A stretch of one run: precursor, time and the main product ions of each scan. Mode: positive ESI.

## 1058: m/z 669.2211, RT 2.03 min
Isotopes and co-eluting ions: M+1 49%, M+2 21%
m/z (Th):
59.0613
rel. int.:
100

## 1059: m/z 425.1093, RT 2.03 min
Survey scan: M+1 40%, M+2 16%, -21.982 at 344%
m/z (Th):
112.8719 171.8254 278.8788 285.8149 317.3714 329.1208 403.0085 403.3766
rel. int.:
81 96 100 99 95 93 95 96

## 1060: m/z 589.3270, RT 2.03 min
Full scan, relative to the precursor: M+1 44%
m/z (Th):
51.9451 59.0612 67.0068 83.0007 177.1667 210.9148 342.7599 372.4268
rel. int.:
17 100 21 27 27 27 26 28

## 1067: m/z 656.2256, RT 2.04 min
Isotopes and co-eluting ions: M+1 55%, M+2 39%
m/z (Th):
188.1418 209.1680 283.7499 330.3697 546.8015
rel. int.:
74 74 100 75 93

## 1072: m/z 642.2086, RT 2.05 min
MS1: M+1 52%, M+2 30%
m/z (Th):
50.9045 56.9648 78.9074 88.1203 168.2053 361.1726 519.9889
rel. int.:
69 68 86 72 85 100 90

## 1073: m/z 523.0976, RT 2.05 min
m/z (Th):
73.0476 88.1186 91.0579 167.0554 208.7581 225.0420 344.9796 359.0289 384.2836 418.9944
rel. int.:
10 8 100 36 9 12 15 71 9 16

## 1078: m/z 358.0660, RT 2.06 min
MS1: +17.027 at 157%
m/z (Th):
73.0475 74.0473 88.1148 91.0580 92.0571 92.0621 93.0547 184.1949 191.1067 223.9214 273.9978 286.0106 287.0071 288.0074 298.8470 299.0607 300.0622 358.0682
rel. int.:
19 8 8 100 16 12 19 10 38 9 10 9 17 35 11 19 86 33

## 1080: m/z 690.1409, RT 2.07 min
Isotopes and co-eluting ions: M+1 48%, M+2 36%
m/z (Th):
73.0476 91.0580 99.8896 128.9676 167.0548 246.1645 444.4820 534.9727 598.6248 649.1091
rel. int.:
37 81 37 41 100 41 48 63 50 45

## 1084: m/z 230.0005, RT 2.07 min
m/z (Th):
52.0928 77.4764 85.7358 121.2193 176.2783 201.5398
rel. int.:
67 68 83 78 100 87

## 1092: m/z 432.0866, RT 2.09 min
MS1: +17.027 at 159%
m/z (Th):
73.0477 81.0242 91.0581 167.0544 197.9548 298.0792 362.0258
rel. int.:
21 18 100 31 20 26 26

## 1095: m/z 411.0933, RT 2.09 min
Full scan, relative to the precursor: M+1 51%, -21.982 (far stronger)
m/z (Th):
51.0139 55.9457 111.0386 122.8710 272.0977
rel. int.:
67 72 79 72 100

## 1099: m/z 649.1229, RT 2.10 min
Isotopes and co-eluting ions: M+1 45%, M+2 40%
m/z (Th):
97.1348 256.7933 272.0964 290.8819 364.1404
rel. int.:
80 87 97 100 90

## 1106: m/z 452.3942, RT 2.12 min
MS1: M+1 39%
m/z (Th):
52.5580 56.7125 57.3367 88.7482 94.0930 97.6333 126.1972 261.8626 346.0143
rel. int.:
79 67 67 79 79 100 92 93 93

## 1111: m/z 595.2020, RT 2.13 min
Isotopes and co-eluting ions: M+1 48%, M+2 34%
m/z (Th):
59.0613 91.0580 299.0615
rel. int.:
100 3 3

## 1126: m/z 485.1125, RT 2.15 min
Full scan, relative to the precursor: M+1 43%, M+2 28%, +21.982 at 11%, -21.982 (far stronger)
m/z (Th):
59.9153 340.3230 399.2320 485.1121
rel. int.:
35 42 55 100

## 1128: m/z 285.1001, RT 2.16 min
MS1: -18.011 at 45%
m/z (Th):
141.0070 225.0427 225.0620 226.0432 227.0210 227.0407 229.0005 229.0205 268.9796
rel. int.:
5 100 39 5 26 66 6 7 13

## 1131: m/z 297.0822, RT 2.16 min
m/z (Th):
73.0477 91.0579 225.0423 256.2633 265.0175 266.9990 281.0508 283.0303
rel. int.:
7 24 13 8 5 24 33 100

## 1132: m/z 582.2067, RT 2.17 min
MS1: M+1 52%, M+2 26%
m/z (Th):
62.9826 130.9800 133.9806 572.5170
rel. int.:
100 52 44 58

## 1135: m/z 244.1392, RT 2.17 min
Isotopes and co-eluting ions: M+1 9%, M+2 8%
m/z (Th):
52.0700 101.0092 119.0192 137.0297 142.0350 160.0455 161.0659 166.1939 179.0764 226.0610 228.0408
rel. int.:
4 7 100 61 60 31 81 4 69 6 26

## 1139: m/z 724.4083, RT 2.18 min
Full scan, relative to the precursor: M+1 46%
m/z (Th):
88.1127 133.8228 230.7523 308.1555 314.1785 512.8423 640.4861
rel. int.:
100 53 50 45 48 58 50

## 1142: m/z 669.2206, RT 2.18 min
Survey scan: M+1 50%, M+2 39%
m/z (Th):
59.0613 105.8751 110.0783 390.0707 543.8684 647.6635
rel. int.:
100 6 5 5 5 5

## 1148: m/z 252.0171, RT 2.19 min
m/z (Th):
99.8661 119.9604 168.0556 169.9658 199.8000 229.0014 247.0123
rel. int.:
55 53 100 58 58 95 92

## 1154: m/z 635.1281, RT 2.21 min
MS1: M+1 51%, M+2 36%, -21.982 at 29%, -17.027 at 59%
m/z (Th):
59.9497 67.0922 91.0580 202.2520 247.0855 262.9261 582.4208 635.1333
rel. int.:
28 24 65 27 32 31 38 100

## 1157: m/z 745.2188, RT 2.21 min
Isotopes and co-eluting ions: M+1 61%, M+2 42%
m/z (Th):
52.1507 56.5495 59.0613 61.3334 64.8644 86.3017 92.1613 92.9419 195.6325 216.6433 265.4328 369.6482 372.4746 729.4446
rel. int.:
8 10 100 10 11 12 14 13 13 12 14 13 13 14

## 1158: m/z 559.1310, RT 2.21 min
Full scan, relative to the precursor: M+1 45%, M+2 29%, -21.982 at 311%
m/z (Th):
91.0580 92.0572 93.0550 109.0485 277.3030 288.0085 301.0625 355.0699 358.0697 359.0667 360.0661 477.0509 543.0860 559.1314
rel. int.:
5 2 2 2 3 2 3 3 4 4 3 3 3 100

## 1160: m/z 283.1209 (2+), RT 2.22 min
m/z (Th):
223.0636 225.0428 227.0221 301.0594
rel. int.:
57 100 12 7

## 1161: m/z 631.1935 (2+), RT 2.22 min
m/z (Th):
73.0476 91.0580 92.0575 167.0553 168.0558 223.0636 224.0652 225.0614 285.0087 287.0070 288.0078 300.0612 301.0592 355.0694 356.0710 357.0688 358.0676 419.9938
rel. int.:
16 100 10 18 5 10 8 4 5 8 5 5 5 6 10 10 13 7

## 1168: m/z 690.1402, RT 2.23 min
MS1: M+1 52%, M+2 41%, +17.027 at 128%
m/z (Th):
87.9787 91.0579 96.9954 167.0554 303.9378 460.9521 534.9706 552.9763
rel. int.:
14 55 13 51 17 27 100 18

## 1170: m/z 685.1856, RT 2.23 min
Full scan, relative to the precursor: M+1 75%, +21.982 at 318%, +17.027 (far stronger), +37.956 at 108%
m/z (Th):
66.0055 91.0579 203.9451 347.1460 359.0269 568.9678
rel. int.:
34 85 39 49 100 42

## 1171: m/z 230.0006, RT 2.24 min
m/z (Th):
71.0760 77.9513 88.9833 131.0511
rel. int.:
94 94 100 98

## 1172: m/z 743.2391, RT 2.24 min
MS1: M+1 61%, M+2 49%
m/z (Th):
59.0613
rel. int.:
100

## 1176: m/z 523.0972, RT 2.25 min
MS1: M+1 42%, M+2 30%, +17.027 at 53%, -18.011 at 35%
m/z (Th):
64.9851 73.0476 91.0580 167.0556 204.1811 207.8665 223.0648 285.0080 299.0614 301.0598 302.0559 324.7745 342.0378 344.9769 359.0279 418.9900
rel. int.:
4 17 100 28 4 5 5 6 15 6 6 5 5 8 32 19

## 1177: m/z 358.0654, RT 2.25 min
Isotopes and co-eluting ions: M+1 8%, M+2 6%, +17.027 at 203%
m/z (Th):
73.0475 91.0580 92.0571 93.0546 191.1065 286.0102 287.0055 288.0069 300.0625 320.3330 347.2509 358.0676
rel. int.:
22 100 22 19 35 12 24 36 61 10 10 44

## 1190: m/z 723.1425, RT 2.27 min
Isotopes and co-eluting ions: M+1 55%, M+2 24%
m/z (Th):
51.3249 83.7079 138.9367 158.6015 188.6221 258.5352 300.0065 647.4427
rel. int.:
75 89 87 100 90 100 89 99

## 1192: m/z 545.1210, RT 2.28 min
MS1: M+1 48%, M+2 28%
m/z (Th):
56.6490 83.0874 215.5502 524.4051
rel. int.:
75 90 91 100

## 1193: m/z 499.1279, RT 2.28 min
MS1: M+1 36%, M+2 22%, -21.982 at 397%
m/z (Th):
54.8311 55.8876 56.4936 60.5227 60.9289 88.4640 101.5072 142.3580 179.2677 239.3732 296.8474 499.1269
rel. int.:
15 14 14 15 14 17 19 19 18 19 21 100

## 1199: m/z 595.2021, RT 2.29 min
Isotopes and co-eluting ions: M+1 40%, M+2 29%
m/z (Th):
59.0613 73.0472 79.8728 90.0409 91.0579 167.0558 281.9227 285.0085 287.0061 299.0611 357.0662 432.9879 563.3460
rel. int.:
100 6 6 6 47 15 6 9 7 9 8 6 6

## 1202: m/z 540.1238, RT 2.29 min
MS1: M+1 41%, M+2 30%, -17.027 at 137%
m/z (Th):
50.0124 73.0474 79.1012 91.0580 100.8744 167.0559 223.0644 225.0420 225.0617 286.0092 287.0067 299.0611 311.1369 358.0654 418.9949 440.5113 515.6757
rel. int.:
8 25 9 100 11 13 17 15 11 20 21 19 12 17 79 11 11

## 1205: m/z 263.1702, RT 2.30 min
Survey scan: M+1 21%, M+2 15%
m/z (Th):
79.0182 119.0191 137.0293 157.0491 161.0659 179.0765
rel. int.:
6 99 63 8 100 80

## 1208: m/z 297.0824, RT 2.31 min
m/z (Th):
73.0477 91.0579 103.1255 132.1023 138.1127 225.0428 237.0789 256.2634 266.9984 281.0513 282.9994 283.0304
rel. int.:
7 30 3 4 3 14 25 13 20 24 7 100

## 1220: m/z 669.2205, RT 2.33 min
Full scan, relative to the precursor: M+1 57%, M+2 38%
m/z (Th):
59.0613
rel. int.:
100

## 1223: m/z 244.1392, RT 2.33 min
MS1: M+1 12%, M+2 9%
m/z (Th):
50.9455 52.0459 101.0089 119.0192 137.0295 142.0349 160.0455 161.0659 179.0524 179.0763 212.2373 220.0859
rel. int.:
4 3 9 100 85 65 32 81 4 73 5 4

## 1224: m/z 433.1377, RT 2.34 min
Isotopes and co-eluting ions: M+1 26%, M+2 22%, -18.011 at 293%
m/z (Th):
57.0588 73.0476 90.9466 91.0580 93.0547 96.1009 101.9472 167.0551 342.9964 344.9756 346.9751 359.0289 363.0227
rel. int.:
7 23 7 100 13 7 7 9 15 27 10 23 13

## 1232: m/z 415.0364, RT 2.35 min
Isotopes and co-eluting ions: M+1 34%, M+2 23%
m/z (Th):
73.0476 91.0580 119.0858 285.0097 326.9677 344.9765 355.0701 415.0360
rel. int.:
20 100 5 10 4 66 22 12

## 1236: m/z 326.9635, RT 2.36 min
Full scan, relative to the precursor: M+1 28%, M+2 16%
m/z (Th):
50.2563 94.0293 126.6980 217.8623 238.7489 314.6016
rel. int.:
58 75 85 86 100 85

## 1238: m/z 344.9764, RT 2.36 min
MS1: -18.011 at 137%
m/z (Th):
93.9107 215.8892 261.0310 284.2941 285.0114 303.0558 305.8430 344.9758
rel. int.:
21 25 56 31 36 25 24 100

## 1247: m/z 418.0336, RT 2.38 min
m/z (Th):
63.9995 91.0579 96.9078 112.8768 191.1072 265.2783 366.3806 418.0324
rel. int.:
19 100 21 21 87 22 22 27

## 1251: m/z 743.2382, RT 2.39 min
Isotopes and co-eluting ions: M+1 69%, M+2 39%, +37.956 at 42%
m/z (Th):
59.0613 65.9221 86.0080 251.2419 256.9760 550.5738 675.6929
rel. int.:
100 12 15 15 12 15 15

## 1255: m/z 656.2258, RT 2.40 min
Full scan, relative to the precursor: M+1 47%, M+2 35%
m/z (Th):
80.9528 91.0576 289.7996 363.3397 505.2849 525.6451
rel. int.:
79 77 98 92 88 100

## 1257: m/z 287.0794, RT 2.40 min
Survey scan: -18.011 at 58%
m/z (Th):
50.0632 63.0843 75.9911 227.0214 227.0402 229.0003 247.0122 268.9803
rel. int.:
25 25 30 100 68 54 41 33

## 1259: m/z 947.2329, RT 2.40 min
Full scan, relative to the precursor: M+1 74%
m/z (Th):
123.0497 128.9442 141.1638 143.0288 406.4446
rel. int.:
96 94 96 92 100

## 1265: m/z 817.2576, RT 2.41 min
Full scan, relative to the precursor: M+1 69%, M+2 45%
m/z (Th):
59.0613 80.9412 124.9769 405.4118 482.2434 650.4828
rel. int.:
100 7 9 9 11 10

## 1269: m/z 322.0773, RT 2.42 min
m/z (Th):
215.1661 255.1278 281.0514 299.0615 313.2276
rel. int.:
11 9 11 100 10

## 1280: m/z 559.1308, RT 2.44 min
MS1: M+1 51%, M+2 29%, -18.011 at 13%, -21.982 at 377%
m/z (Th):
52.4874 53.4645 66.5701 72.3961 73.9657 451.2186 559.1276
rel. int.:
51 51 57 62 55 84 100

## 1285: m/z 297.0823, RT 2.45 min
m/z (Th):
73.0477 91.0579 94.9876 128.9369 225.0431 243.0474 245.7372 256.2624 265.0204 266.9986 281.0513 283.0305
rel. int.:
7 29 4 6 16 5 5 12 6 18 30 100

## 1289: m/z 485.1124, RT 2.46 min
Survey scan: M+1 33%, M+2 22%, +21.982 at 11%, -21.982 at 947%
m/z (Th):
60.6216 75.9241 76.1977 78.7373 147.2486 189.2402 196.8156
rel. int.:
82 97 100 91 89 96 92

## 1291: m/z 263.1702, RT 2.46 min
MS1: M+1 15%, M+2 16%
m/z (Th):
68.8860 119.0192 137.0295 161.0407 161.0659 178.9633 179.0527 179.0764 259.1315
rel. int.:
5 94 62 10 100 6 7 80 7

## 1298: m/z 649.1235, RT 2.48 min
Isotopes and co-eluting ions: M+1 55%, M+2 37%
m/z (Th):
56.9836 69.0521 116.1332 176.8038 184.7975 199.1568 355.1516 504.8566 508.1640 621.8206
rel. int.:
64 67 79 77 82 80 76 83 86 100

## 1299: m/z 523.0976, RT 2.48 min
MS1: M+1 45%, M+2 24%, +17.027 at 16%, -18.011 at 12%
m/z (Th):
73.0475 83.9152 86.9836 91.0579 163.0769 167.0558 245.0986 327.3048 331.2319 359.0277 505.1319
rel. int.:
16 7 7 100 8 15 8 9 7 26 8

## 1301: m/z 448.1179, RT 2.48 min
m/z (Th):
91.0580 167.0568 362.0274 407.0761
rel. int.:
100 26 36 23

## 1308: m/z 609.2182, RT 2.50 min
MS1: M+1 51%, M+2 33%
m/z (Th):
59.0613 68.9346 74.0561 123.1297 132.0685 241.0085 266.0890 336.6895 341.2483 429.7086 543.9674 571.6964
rel. int.:
100 5 6 5 5 5 5 5 5 6 6 6

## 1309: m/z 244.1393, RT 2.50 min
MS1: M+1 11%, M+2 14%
m/z (Th):
101.0091 119.0193 137.0295 142.0350 160.0452 161.0659 179.0764
rel. int.:
10 100 71 66 28 81 75

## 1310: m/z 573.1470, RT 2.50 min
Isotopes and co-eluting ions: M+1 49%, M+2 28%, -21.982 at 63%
m/z (Th):
76.0438 221.1650 248.1112 490.3908 557.1704 573.1474
rel. int.:
29 29 28 27 32 100

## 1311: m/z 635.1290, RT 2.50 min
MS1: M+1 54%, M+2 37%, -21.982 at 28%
m/z (Th):
50.9420 138.0833 152.0436 428.3297 499.4988 581.5729 635.1358
rel. int.:
41 54 53 57 55 62 100

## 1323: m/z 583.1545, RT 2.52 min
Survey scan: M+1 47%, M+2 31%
m/z (Th):
71.9188 73.0476 91.0579 129.9607 196.1286 270.8889 491.6907
rel. int.:
6 14 100 6 6 6 6

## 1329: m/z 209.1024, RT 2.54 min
m/z (Th):
135.0805 149.0234 149.0450 167.0333 167.0554 169.0350 209.1014
rel. int.:
30 100 6 5 55 3 3

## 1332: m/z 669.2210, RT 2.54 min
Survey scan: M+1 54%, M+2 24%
m/z (Th):
59.0613 78.0269 91.0580 137.0179 237.8671
rel. int.:
100 17 23 17 14

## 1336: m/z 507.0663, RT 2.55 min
m/z (Th):
51.8973 72.9715 73.0476 91.0580 216.0407 232.7463 261.8347 294.0052 320.2296 344.9758 379.0775
rel. int.:
9 12 13 100 12 12 12 11 14 20 11

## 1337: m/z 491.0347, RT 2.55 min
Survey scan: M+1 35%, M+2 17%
m/z (Th):
59.0736 91.0580 164.1545 300.7106 452.9744
rel. int.:
18 100 20 24 23

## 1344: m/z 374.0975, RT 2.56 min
m/z (Th):
73.0475 91.0579 92.0573 93.0546 108.9090 183.9566 287.0091 288.0087 358.0681
rel. int.:
19 100 25 17 11 11 17 37 23

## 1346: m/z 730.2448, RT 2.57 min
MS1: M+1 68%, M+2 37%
m/z (Th):
76.0681 204.1698 208.8117 490.9798 678.7336
rel. int.:
95 100 96 98 98

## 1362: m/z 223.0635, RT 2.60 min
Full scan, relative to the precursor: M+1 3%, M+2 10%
m/z (Th):
87.9556 91.0578 140.9268 185.0192 207.0333 218.1387 223.0635
rel. int.:
6 7 6 6 15 7 100

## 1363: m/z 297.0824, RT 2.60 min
m/z (Th):
91.0579 173.9557 225.0434 256.2635 266.9994 281.0502 283.0301
rel. int.:
23 6 8 16 20 27 100

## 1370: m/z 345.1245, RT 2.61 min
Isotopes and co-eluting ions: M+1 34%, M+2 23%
m/z (Th):
68.6244 70.8417 76.4627 108.2214 123.1959 180.0902 261.0305
rel. int.:
13 13 13 14 14 16 100

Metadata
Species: Homo sapiens
Instrument: Thermo Scientific Q Exactive Orbitrap
Sample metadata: material: cerebrospinal fluid; clinical group: secondary progressive multiple sclerosis; treatment: intracerebroventricular transplantation of allogeneic neural stem cells; time: 6 months after transplantation; method: lipidomics positive mode; time group: FU6
Dataset: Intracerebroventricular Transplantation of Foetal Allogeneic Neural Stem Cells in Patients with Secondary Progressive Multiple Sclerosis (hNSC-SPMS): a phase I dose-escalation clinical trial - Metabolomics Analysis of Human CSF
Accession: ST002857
